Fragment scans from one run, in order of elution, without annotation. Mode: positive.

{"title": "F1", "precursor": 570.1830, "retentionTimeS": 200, "peakList": [[262.1091, 9999], [400.1380, 3977], [355.0828, 2968], [421.0910, 2414], [238.1098, 1380], [250.1075, 1366], [139.0406, 1350], [327.0866, 1286], [263.1135, 1167], [401.1455, 876], [217.0511, 771], [153.0178, 558], [259.0937, 496], [328.0884, 487], [356.0801, 449], [193.0456, 442], [251.1089, 388], [418.1476, 321], [297.0639, 308], [239.1104, 287], [205.0470, 269], [382.1287, 266], [147.0634, 260], [263.0854, 244], [253.0721, 243], [401.0877, 236], [357.0812, 218], [163.0456, 215], [422.0980, 207], [337.0731, 204], [247.0608, 188], [402.0958, 172], [469.9636, 171], [553.1260, 168], [264.1124, 161], [249.1017, 159]]}

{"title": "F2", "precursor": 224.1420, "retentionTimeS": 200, "peakList": [[165.0556, 9999], [93.0704, 4835], [121.0657, 3561], [97.9690, 1879], [166.0587, 1362], [167.0702, 1240], [101.9495, 1154], [141.9601, 768], [119.0488, 654], [137.9645, 422], [177.0549, 419], [79.0552, 393], [141.9353, 379], [60.0813, 327], [91.0557, 319], [122.0690, 296], [113.9651, 287], [138.9706, 285], [58.0661, 280], [163.0719, 239], [142.9771, 206], [179.1311, 182], [123.0737, 173], [147.0436, 168], [99.9698, 164], [180.1789, 163], [182.9682, 150], [156.9832, 145], [185.1135, 136], [94.0735, 133], [159.9657, 130], [100.9310, 125]]}

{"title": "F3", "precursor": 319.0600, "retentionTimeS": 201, "peakList": [[217.0534, 9999], [167.0342, 9731], [139.0402, 9202], [151.0408, 9087], [153.0213, 8404], [277.0488, 6583], [116.9610, 5295], [163.0723, 5295], [190.9643, 4509], [179.0693, 4018], [224.0249, 3945], [274.0882, 3924], [177.0478, 3868], [265.0298, 3868], [206.0620, 3794], [305.2414, 3755], [96.9263, 3606], [279.9968, 3606], [137.0600, 3568], [200.0107, 3568], [241.9237, 3568], [73.9055, 3305], [197.0614, 3268], [279.1522, 3155], [291.0494, 3117], [277.2335, 3006], [195.0119, 2893], [147.0427, 2839], [165.0514, 2818], [297.6780, 2818]]}

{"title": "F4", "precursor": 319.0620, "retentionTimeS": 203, "peakList": [[167.0354, 9999], [147.0441, 2252], [123.0468, 1235], [165.0581, 1173], [153.0146, 777], [279.0575, 696], [168.0352, 654], [283.0677, 650], [165.0439, 644], [163.0738, 643], [282.2231, 624], [218.9855, 618], [139.0399, 607], [303.0284, 562], [238.0326, 528], [151.0419, 444], [261.0504, 426], [312.8771, 386], [223.0259, 366], [153.9377, 347], [227.0583, 347], [221.1456, 338], [179.0353, 331], [301.0709, 328], [139.0008, 322], [293.0374, 318], [191.0361, 311], [217.0815, 286], [276.0944, 286], [138.9309, 277], [243.0119, 273], [168.0442, 271], [165.0203, 270], [279.9792, 259], [179.0166, 258], [166.0601, 249]]}

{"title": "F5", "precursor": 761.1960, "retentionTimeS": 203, "peakList": [[301.0710, 9999], [303.0867, 5175], [289.0702, 4458], [439.1018, 2551], [609.1207, 2225], [153.0195, 1982], [610.1360, 1714], [139.0410, 1669], [319.0845, 1612], [591.1417, 1391], [291.0868, 1318], [441.1222, 1262], [151.0399, 1113], [593.1296, 1089], [443.1090, 1062], [304.0855, 1059], [590.1230, 1047], [726.1933, 977], [459.1041, 933], [442.1235, 929], [572.1199, 913], [163.0372, 908], [471.0963, 887], [457.1056, 862], [573.1273, 849], [302.0792, 764], [441.1060, 725], [440.1030, 704], [147.0430, 693], [179.0310, 671], [423.1047, 664], [425.0864, 613], [123.0435, 598], [611.1335, 559], [603.6844, 543], [290.0767, 504]]}

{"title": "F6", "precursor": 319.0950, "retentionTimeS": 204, "peakList": [[167.0347, 9999], [147.0446, 2295], [123.0455, 1204], [165.0562, 1144], [279.0513, 863], [238.0250, 747], [168.0373, 613], [209.0415, 604], [153.0181, 576], [243.0299, 453], [303.0314, 446], [131.0818, 389], [279.0724, 377], [304.0502, 358], [301.1385, 355], [197.0430, 330], [303.0441, 315], [163.0419, 310], [165.0255, 307], [123.1188, 302], [217.0550, 299], [289.0723, 299], [139.0450, 296], [148.0518, 296], [197.0261, 294], [280.0546, 283], [273.0375, 268], [179.0320, 267], [151.0353, 257], [181.0842, 254], [283.0516, 252], [153.9891, 251], [231.1539, 250], [250.0456, 242], [239.0592, 235]]}

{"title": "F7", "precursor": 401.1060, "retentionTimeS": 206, "peakList": [[139.0404, 9999], [250.1064, 5229], [235.0624, 4817], [205.0498, 4144], [358.1384, 3996], [386.1621, 3486], [361.0183, 2297], [263.0630, 2025], [263.0497, 1770], [262.1072, 1545], [238.1115, 1339], [229.0453, 1264], [341.1066, 1220], [153.0220, 1169], [177.0580, 1152], [260.0392, 1090], [361.0587, 1074], [217.0096, 961], [123.0421, 957], [206.0615, 872], [367.0768, 811], [327.0834, 776], [237.0332, 768], [362.0877, 768], [113.0783, 759], [275.0644, 742], [383.1429, 731], [331.1302, 707], [255.9993, 689], [245.0419, 680], [276.0811, 672], [387.1507, 666], [249.0412, 663], [328.0851, 663], [357.0478, 663], [217.0501, 645]]}

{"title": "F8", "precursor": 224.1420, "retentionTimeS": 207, "peakList": [[165.0560, 9999], [93.0703, 3394], [121.0665, 2946], [101.9501, 1202], [97.9692, 1062], [79.0542, 885], [166.0607, 749], [141.9606, 655], [91.0551, 515], [58.0665, 498], [177.9817, 363], [137.9642, 297], [163.0778, 291], [113.9658, 282], [119.0509, 267], [182.9631, 258], [199.0738, 228], [138.9706, 224], [141.9345, 222], [94.0719, 215], [122.0678, 186], [167.0655, 183], [60.0812, 174], [209.0737, 161], [186.0793, 154], [163.9851, 143], [157.0647, 143], [179.1280, 135], [126.0317, 128], [209.0586, 126], [181.0693, 118], [142.9713, 113]]}

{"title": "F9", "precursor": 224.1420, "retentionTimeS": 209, "peakList": [[165.0557, 9999], [93.0709, 3844], [121.0657, 3327], [97.9697, 1393], [101.9519, 981], [166.0603, 871], [79.0545, 621], [138.9724, 550], [137.9659, 445], [94.0747, 394], [141.9597, 386], [119.0484, 326], [60.0803, 307], [58.0664, 298], [163.0739, 257], [182.9614, 217], [122.0675, 188], [142.9761, 178], [135.0413, 177], [197.0540, 171], [167.0655, 154], [99.9689, 143], [95.0894, 140], [141.9337, 133], [96.9636, 129], [168.9464, 129], [86.0974, 128], [103.0588, 121], [120.0544, 117], [141.9424, 117], [165.0950, 114]]}

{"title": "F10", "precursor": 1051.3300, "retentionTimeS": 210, "peakList": [[309.0974, 9999], [303.0499, 4604], [147.0448, 3935], [441.1400, 1742], [310.1003, 1681], [279.0878, 1003], [145.0501, 895], [291.0863, 835], [304.0526, 670], [455.1546, 577], [85.0291, 446], [442.1431, 423], [163.0602, 413], [311.1043, 361], [165.0554, 352], [148.0482, 307], [129.0552, 304], [293.1008, 275], [127.0386, 260], [147.0681, 249], [279.1122, 232], [225.0767, 226], [273.0970, 221], [243.0867, 219], [611.1384, 205], [133.0486, 204], [587.1965, 186], [115.0401, 179], [419.1344, 174], [111.0449, 158], [179.0552, 148], [261.0982, 146], [292.0899, 143], [97.0281, 142], [280.0930, 135], [275.0891, 133]]}

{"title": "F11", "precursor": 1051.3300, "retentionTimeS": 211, "peakList": [[309.0984, 9999], [147.0448, 4033], [303.0500, 3769], [310.1016, 1701], [441.1385, 1121], [145.0498, 1014], [279.0863, 732], [304.0540, 590], [291.0897, 581], [455.1596, 488], [129.0534, 464], [85.0289, 460], [148.0483, 401], [163.0579, 387], [243.0866, 382], [455.1389, 362], [293.0985, 355], [147.0665, 303], [442.1400, 277], [441.1584, 257], [179.0577, 252], [311.1082, 248], [611.1394, 243], [419.1340, 231], [273.0964, 230], [165.0551, 222], [97.0317, 211], [449.1011, 208], [305.0532, 189], [443.1454, 166], [115.0384, 163], [225.0762, 162], [587.2070, 153], [127.0380, 143], [205.0670, 139], [311.0922, 131]]}

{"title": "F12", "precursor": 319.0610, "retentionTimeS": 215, "peakList": [[167.0333, 9999], [147.0439, 2500], [168.0418, 2086], [123.0452, 1873], [165.0529, 1630], [273.0401, 1520], [259.0811, 1457], [163.0745, 1261], [165.0173, 1163], [84.0678, 1016], [257.1113, 963], [217.0351, 919], [197.0438, 880], [238.0299, 828], [131.0511, 815], [125.0889, 775], [139.0376, 742], [153.0172, 695], [151.0385, 682], [200.0114, 648], [279.0249, 648], [163.0396, 608], [301.0568, 593], [137.0594, 588], [292.1069, 568], [239.0593, 555], [176.0445, 548], [285.0491, 540], [181.0564, 536], [181.0419, 528], [260.0855, 501], [277.1153, 495], [284.1451, 488], [113.9679, 475], [145.0988, 468], [183.1252, 468]]}

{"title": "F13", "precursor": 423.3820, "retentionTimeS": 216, "peakList": [[340.9741, 9999], [405.3477, 9871], [203.1802, 9841], [384.1545, 8130], [311.2716, 5934], [95.0854, 5553], [406.3574, 5354], [109.0991, 4800], [409.1767, 3639], [139.0395, 3204], [187.1506, 3153], [201.1641, 3136], [215.1748, 3076], [303.0887, 2939], [158.0760, 2775], [163.1507, 2714], [153.0205, 2654], [382.9728, 2594], [269.2225, 2560], [383.1413, 2498], [255.0630, 2332], [323.2802, 2332], [391.1498, 2212], [245.1855, 2172], [255.0768, 2153], [189.1679, 2151], [342.9879, 2140], [330.0822, 2132], [341.0027, 1987], [256.0644, 1946], [123.1169, 1890], [273.0714, 1830], [295.2377, 1758], [161.1349, 1729], [267.2094, 1717], [202.0840, 1710]]}

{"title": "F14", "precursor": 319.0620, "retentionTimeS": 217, "peakList": [[167.0348, 9999], [151.0379, 7718], [259.0756, 6775], [179.0320, 4719], [163.0463, 3883], [167.0446, 3838], [253.0849, 3637], [163.0365, 3445], [163.0688, 3429], [273.0946, 3415], [265.0828, 3332], [147.0455, 3054], [135.1229, 3027], [175.0795, 2720], [301.0698, 2720], [225.1055, 2612], [273.0539, 2609], [284.7553, 2493], [177.0544, 2387], [163.9908, 2359], [267.0240, 2332], [136.9236, 2330], [165.0213, 2221], [199.1383, 2221], [242.0437, 2221], [67.0544, 2137], [199.9358, 2132], [186.9387, 2054]]}

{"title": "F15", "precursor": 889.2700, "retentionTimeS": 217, "peakList": [[309.0976, 9999], [147.0452, 6606], [303.0506, 5766], [310.1008, 1698], [291.0868, 1096], [304.0543, 1010], [279.0878, 980], [441.1395, 853], [129.0557, 701], [85.0290, 625], [455.1551, 569], [148.0490, 547], [293.1009, 502], [165.0540, 490], [147.0682, 382], [261.0745, 305], [292.0885, 267], [71.0500, 249], [225.0766, 248], [311.1037, 235], [442.1418, 219], [305.0547, 194], [243.0856, 186], [115.0401, 180], [611.1390, 169], [587.2047, 166], [97.0284, 137], [587.1840, 136], [425.1428, 129], [456.1641, 126], [261.0986, 114]]}

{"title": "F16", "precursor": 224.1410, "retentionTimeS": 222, "peakList": [[165.0549, 9999], [93.0699, 3665], [121.0659, 2754], [97.9690, 1737], [166.0590, 1347], [141.9591, 1026], [79.0547, 929], [101.9497, 912], [119.0510, 597], [94.0740, 540], [182.9668, 351], [58.0676, 297], [86.0956, 289], [122.0678, 279], [60.0821, 204], [113.9549, 201], [142.9779, 198], [77.0402, 188], [137.9633, 177], [138.9707, 164], [99.9899, 163], [141.9365, 162], [91.0543, 155], [168.9495, 151], [163.0757, 148], [167.0707, 146], [165.1908, 130], [179.1143, 128], [99.9669, 127], [155.0156, 125], [181.0891, 117], [207.0401, 114]]}

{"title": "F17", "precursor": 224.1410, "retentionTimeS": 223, "peakList": [[165.0548, 9999], [93.0701, 3105], [121.0650, 2429], [97.9691, 990], [166.0602, 923], [101.9504, 841], [79.0537, 731], [141.9594, 614], [119.0491, 407], [138.9715, 266], [91.0534, 266], [122.0705, 232], [141.9372, 214], [167.0674, 214], [137.9608, 213], [99.9657, 212], [183.9705, 211], [103.0546, 195], [58.0655, 187], [113.9642, 186], [101.9583, 167], [94.0722, 165], [121.1001, 156], [165.0924, 150], [182.9607, 146], [142.9777, 142], [60.0793, 140], [136.9371, 140], [120.0559, 121], [105.0738, 110], [164.0277, 110], [178.1250, 109], [184.0696, 105], [86.0961, 101]]}

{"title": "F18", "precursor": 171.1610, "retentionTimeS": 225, "peakList": [[89.0711, 9999], [72.0445, 4391], [112.9569, 3649], [130.9665, 3112], [89.9403, 3027], [83.0854, 1593], [96.9616, 1207], [128.9529, 642], [113.9624, 422], [131.9279, 358], [71.9297, 346], [90.0748, 320], [72.9378, 287], [111.0438, 267], [73.0470, 261], [84.0456, 214], [97.9612, 206], [152.0724, 199], [55.0537, 199], [153.0243, 183], [129.9528, 177], [107.9566, 157], [88.9805, 129]]}

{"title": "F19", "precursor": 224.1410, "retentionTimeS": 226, "peakList": [[165.0553, 9999], [121.0646, 2839], [93.0699, 2189], [97.9699, 1364], [101.9507, 1358], [166.0592, 1256], [79.0553, 708], [141.9589, 628], [122.0685, 370], [119.0491, 308], [163.0733, 259], [182.9651, 255], [58.0655, 230], [94.0729, 217], [138.9711, 209], [179.1270, 209], [142.9780, 188], [120.0542, 184], [109.0987, 175], [60.0800, 157], [141.9684, 151], [122.9495, 144], [107.0893, 129], [165.0885, 121], [150.9466, 107], [126.0523, 105], [141.9344, 105]]}

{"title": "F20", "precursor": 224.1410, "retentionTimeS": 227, "peakList": [[165.0547, 9999], [93.0698, 3497], [121.0650, 2379], [101.9508, 1791], [97.9691, 1449], [166.0569, 1281], [79.0542, 810], [182.9632, 598], [119.0500, 526], [141.9589, 476], [91.0540, 410], [138.9695, 326], [94.0747, 260], [163.0728, 224], [141.9334, 207], [58.0652, 194], [210.1858, 194], [60.0809, 160], [98.9741, 155], [103.0551, 149], [165.0924, 139], [142.9797, 135], [183.0944, 135], [97.0689, 128], [137.9663, 117], [114.9613, 116], [167.0603, 114]]}

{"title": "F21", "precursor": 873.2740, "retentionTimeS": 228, "peakList": [[309.0971, 9999], [147.0448, 7743], [287.0552, 6425], [310.1004, 1822], [291.0869, 1367], [279.0865, 994], [288.0585, 965], [129.0553, 956], [441.1403, 906], [148.0478, 733], [85.0282, 692], [165.0559, 559], [455.1555, 504], [293.1044, 429], [311.1030, 352], [261.0779, 345], [147.0679, 338], [587.2003, 321], [243.0877, 247], [115.0401, 245], [225.0771, 243], [595.1462, 181], [442.1430, 179], [261.0934, 170], [280.0874, 169], [292.0884, 153], [289.0616, 141], [71.0482, 112], [133.0504, 111], [588.2009, 102]]}

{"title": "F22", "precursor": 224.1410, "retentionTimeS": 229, "peakList": [[165.0554, 9999], [93.0705, 2714], [121.0647, 2223], [97.9688, 1355], [101.9513, 1019], [141.9595, 677], [166.0588, 657], [79.0537, 597], [137.9653, 324], [119.0530, 298], [122.0676, 266], [58.0647, 236], [138.9729, 216], [141.9323, 212], [94.0737, 192], [142.9802, 168], [98.9639, 167], [60.0822, 157], [113.9640, 146], [86.0970, 140], [91.0528, 129], [186.0785, 126], [182.9690, 118], [167.0606, 113], [120.0557, 106], [141.9478, 102]]}

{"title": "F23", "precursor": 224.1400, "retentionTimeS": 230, "peakList": [[165.0562, 9999], [93.0705, 3597], [121.0651, 3088], [97.9698, 1595], [101.9508, 1197], [79.0559, 1004], [166.0586, 970], [141.9588, 865], [60.0795, 407], [137.9645, 373], [94.0742, 351], [119.0497, 339], [182.9636, 325], [141.9373, 298], [138.9694, 264], [58.0648, 239], [91.0560, 233], [156.0083, 182], [165.0982, 180], [135.0785, 157], [113.9663, 153], [120.0540, 147], [122.0679, 133], [164.0175, 127], [99.9685, 124], [147.9330, 122], [142.9740, 122], [77.0403, 120], [143.9635, 110]]}

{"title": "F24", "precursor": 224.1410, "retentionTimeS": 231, "peakList": [[165.0547, 9999], [93.0700, 3511], [121.0648, 2974], [97.9697, 1943], [166.0582, 1202], [101.9500, 1035], [58.0645, 722], [79.0539, 698], [138.9707, 688], [119.0496, 675], [141.9617, 444], [94.0709, 362], [182.9650, 285], [137.9615, 262], [77.0381, 236], [141.9359, 220], [142.9761, 217], [163.0728, 213], [140.9553, 201], [122.0684, 200], [60.0813, 183], [99.9693, 164], [91.0557, 163], [100.1153, 158], [165.0977, 145], [80.0573, 141], [207.0947, 138], [207.1063, 127]]}

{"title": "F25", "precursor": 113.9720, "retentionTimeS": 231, "peakList": [[72.9394, 9999], [58.0627, 7695], [90.9949, 6474], [77.0405, 5034], [93.9954, 2949], [59.0728, 2934], [66.0340, 2878], [72.0450, 2230], [70.0666, 2158], [72.9332, 2030], [64.9600, 1439], [75.0261, 1223], [76.0315, 1223]]}

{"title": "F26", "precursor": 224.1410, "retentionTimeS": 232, "peakList": [[165.0554, 9999], [93.0708, 4084], [121.0652, 3208], [101.9505, 1397], [97.9693, 1276], [163.0733, 1075], [166.0597, 1025], [141.9573, 917], [79.0550, 752], [60.0807, 551], [182.9603, 502], [119.0492, 475], [94.0731, 440], [138.9722, 426], [58.0647, 343], [141.9361, 292], [122.0685, 278], [99.9692, 249], [113.9636, 219], [137.9654, 208], [178.1182, 165], [168.9468, 155], [120.0530, 153], [177.0841, 148], [103.0555, 148], [97.9484, 146], [177.0923, 145]]}

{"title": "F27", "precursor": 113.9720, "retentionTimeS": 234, "peakList": [[59.0742, 9999], [77.0388, 7431], [58.0646, 4028], [89.0407, 3296], [75.0303, 3174], [87.0214, 2746], [72.0459, 2624], [72.9344, 2502], [87.0962, 2319], [69.9616, 1831], [77.0449, 1784], [92.0534, 1465], [88.0744, 1141], [78.1013, 1099]]}

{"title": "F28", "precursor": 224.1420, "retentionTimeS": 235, "peakList": [[165.0552, 9999], [121.0661, 3636], [93.0706, 3083], [101.9501, 1256], [97.9694, 1211], [79.0545, 884], [141.9591, 700], [166.0615, 646], [119.0496, 381], [141.9344, 354], [58.0650, 347], [94.0744, 328], [137.9644, 286], [141.9681, 274], [182.9630, 257], [167.0564, 232], [60.0796, 192], [181.0680, 190], [163.0731, 182], [98.9663, 174], [143.9593, 172], [102.9229, 160], [109.0671, 160], [138.9666, 159], [167.0691, 150], [113.9627, 140], [122.0634, 128], [166.0480, 125], [142.9760, 119]]}

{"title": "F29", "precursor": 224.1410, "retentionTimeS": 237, "peakList": [[165.0547, 9999], [121.0653, 3215], [93.0706, 3029], [97.9697, 1237], [79.0544, 1218], [166.0605, 998], [101.9496, 968], [141.9588, 593], [119.0529, 454], [182.9627, 439], [60.0813, 377], [94.0731, 359], [120.0539, 265], [122.0707, 262], [91.0565, 242], [58.0645, 229], [138.9720, 217], [142.9762, 207], [142.9393, 195], [113.9640, 193], [101.9648, 157], [99.9686, 157], [197.0579, 146], [100.9334, 132], [165.0977, 124], [96.0838, 123]]}

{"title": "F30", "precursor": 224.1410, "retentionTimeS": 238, "peakList": [[165.0554, 9999], [121.0659, 2740], [93.0704, 2641], [101.9501, 1991], [166.0582, 1029], [97.9704, 997], [79.0551, 896], [141.9593, 643], [94.0734, 414], [137.9635, 380], [120.0553, 354], [60.0811, 317], [122.0700, 308], [91.0554, 261], [138.9707, 258], [99.9700, 253], [113.9651, 248], [58.0644, 230], [119.0548, 208], [182.9615, 207], [141.9326, 203], [167.0644, 174], [77.0375, 173], [180.1751, 156], [98.9755, 146], [119.0455, 143], [140.9836, 133]]}

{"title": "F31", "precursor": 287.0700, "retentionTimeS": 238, "peakList": [[139.0389, 9999], [163.0406, 8061], [249.0517, 3017], [269.0960, 2536], [123.0453, 2074], [151.0397, 1849], [153.0209, 1802], [201.1332, 1323], [249.8780, 1247], [245.1256, 1190], [160.9938, 1179], [246.0231, 1167], [187.1071, 1155], [179.0289, 1132], [149.0608, 1120], [147.0459, 1074], [185.8722, 1028], [205.0453, 1028], [165.0506, 1008], [124.1231, 993], [173.1331, 959], [154.0217, 888], [231.8585, 843], [245.0808, 842], [247.0585, 820], [182.9996, 809], [111.0111, 797], [135.0822, 797], [179.0718, 797], [207.9775, 751], [256.0710, 751], [223.9766, 728], [207.0639, 727], [185.0429, 693], [186.9687, 693]]}

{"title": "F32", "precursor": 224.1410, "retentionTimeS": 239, "peakList": [[165.0553, 9999], [121.0657, 3086], [93.0697, 2779], [101.9512, 1785], [97.9683, 1354], [141.9587, 958], [166.0596, 833], [119.0488, 573], [79.0546, 514], [138.9704, 503], [60.0798, 368], [58.0645, 356], [94.0752, 350], [154.0499, 313], [182.9622, 248], [91.0547, 211], [77.0375, 202], [142.9774, 201], [133.0629, 168], [114.9470, 145], [147.0464, 134], [122.0689, 127], [207.1310, 110]]}

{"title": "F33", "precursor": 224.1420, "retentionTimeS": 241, "peakList": [[165.0556, 9999], [93.0708, 3191], [121.0637, 2438], [154.0511, 1407], [97.9690, 1134], [101.9504, 1104], [166.0567, 1028], [79.0545, 702], [141.9598, 690], [137.9650, 381], [182.9598, 349], [110.0611, 305], [141.9357, 252], [119.0487, 250], [60.0798, 236], [91.0520, 228], [138.9701, 215], [58.0653, 185], [114.9434, 150], [77.0359, 142], [154.0145, 136], [108.0863, 133], [122.0686, 132], [155.0554, 128], [120.0437, 122], [161.9958, 120], [120.0534, 116]]}

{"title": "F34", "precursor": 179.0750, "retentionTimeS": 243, "peakList": [[97.9702, 9999], [98.9616, 7975], [141.9580, 3192], [97.9932, 2217], [100.9573, 2178], [164.0396, 2097], [113.9636, 1435], [139.9618, 1002], [137.9664, 990], [100.9326, 904], [139.9883, 861], [95.9727, 846], [141.9674, 838], [118.0873, 804], [136.0238, 599], [56.9640, 570], [96.9389, 489], [161.0583, 442], [157.0311, 431], [146.0309, 400], [104.0329, 394], [174.0838, 394], [56.9410, 389], [123.0450, 373], [147.0491, 358], [85.9915, 331], [99.9691, 321], [140.9592, 289], [96.9671, 289], [109.0619, 284], [165.0498, 279], [154.0821, 278], [139.0174, 278]]}

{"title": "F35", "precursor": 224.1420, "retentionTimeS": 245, "peakList": [[165.0554, 9999], [93.0694, 3124], [121.0656, 2236], [97.9689, 1304], [101.9504, 1275], [79.0534, 723], [141.9594, 548], [166.0648, 535], [166.0540, 522], [60.0808, 465], [119.0497, 409], [122.0664, 279], [58.0647, 220], [182.9641, 217], [94.0774, 172], [142.9366, 168], [103.0550, 164], [100.1119, 154], [138.9661, 136], [167.0723, 134], [141.9414, 129], [167.0529, 118], [91.0520, 117], [91.0608, 107]]}

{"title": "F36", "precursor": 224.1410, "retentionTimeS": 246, "peakList": [[165.0549, 9999], [121.0643, 3589], [93.0696, 3559], [101.9500, 1911], [97.9694, 1077], [166.0594, 955], [141.9593, 705], [138.9700, 611], [79.0546, 599], [119.0503, 481], [141.9346, 367], [94.0737, 334], [122.0703, 291], [137.9668, 280], [182.9609, 262], [80.0561, 248], [91.0528, 238], [142.9780, 237], [58.0649, 209], [167.0569, 195], [165.0773, 174], [84.0873, 163], [103.0496, 154], [165.0942, 152], [149.0892, 150], [60.0816, 148], [167.0695, 147], [83.0846, 134], [121.1260, 126], [183.9609, 126]]}

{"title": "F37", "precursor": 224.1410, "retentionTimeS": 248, "peakList": [[165.0554, 9999], [93.0701, 4094], [121.0664, 3341], [101.9503, 1445], [97.9693, 1305], [166.0595, 1103], [79.0541, 1003], [141.9589, 723], [119.0485, 685], [60.0818, 454], [58.0653, 442], [122.0703, 417], [91.0551, 370], [137.9650, 306], [182.9640, 269], [99.9712, 247], [167.0610, 235], [141.9420, 233], [94.0734, 212], [138.9687, 202], [183.9542, 200], [141.9327, 186], [143.9586, 177], [145.0984, 175], [103.9589, 171], [142.9773, 162], [137.9911, 151], [142.9333, 149], [144.9193, 143], [81.0748, 135]]}

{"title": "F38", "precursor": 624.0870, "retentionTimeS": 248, "peakList": [[454.0427, 9999], [486.0318, 8280], [334.0203, 7563], [487.0329, 3213], [624.0906, 2342], [287.0546, 1753], [472.0536, 1741], [455.0398, 1727], [456.0435, 1605], [167.9933, 1493], [455.0609, 1295], [335.0221, 1234], [153.0179, 1211], [139.0400, 1151], [304.0124, 1030], [319.0288, 805], [488.0337, 803], [136.0187, 695], [473.0564, 542], [136.0293, 482], [272.0543, 324], [554.0782, 314], [168.9984, 298], [478.9946, 290], [336.0082, 280], [328.0093, 278], [574.1144, 265], [489.0482, 252], [485.9349, 220], [337.0225, 218], [271.0732, 205], [318.0151, 197], [519.6000, 195], [540.0741, 195], [486.0829, 187], [213.1266, 184]]}

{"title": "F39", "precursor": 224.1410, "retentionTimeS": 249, "peakList": [[165.0553, 9999], [93.0713, 3338], [121.0654, 2606], [101.9514, 1231], [97.9687, 1046], [166.0564, 1043], [79.0547, 627], [141.9599, 602], [119.0516, 572], [58.0658, 395], [141.9330, 332], [139.0395, 319], [60.0786, 313], [182.9632, 266], [142.9786, 262], [91.0534, 260], [122.0692, 223], [141.0918, 216], [163.0702, 201], [138.9704, 197], [155.0348, 184], [167.0612, 172], [137.9655, 161], [77.0365, 144], [113.9683, 143], [95.0939, 134], [143.9628, 126], [120.0547, 125]]}

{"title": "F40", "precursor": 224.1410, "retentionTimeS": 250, "peakList": [[165.0554, 9999], [93.0702, 3387], [121.0657, 3280], [101.9506, 1805], [97.9699, 1485], [166.0594, 1457], [79.0541, 1009], [182.9633, 658], [119.0485, 578], [58.0651, 525], [122.0692, 476], [141.9604, 452], [142.9751, 364], [138.9688, 339], [137.9643, 327], [207.0332, 243], [60.0807, 228], [91.0530, 225], [94.0739, 168], [98.9681, 155], [100.1154, 136]]}

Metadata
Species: Camellia sinensis
Sample: material: green tea
Study: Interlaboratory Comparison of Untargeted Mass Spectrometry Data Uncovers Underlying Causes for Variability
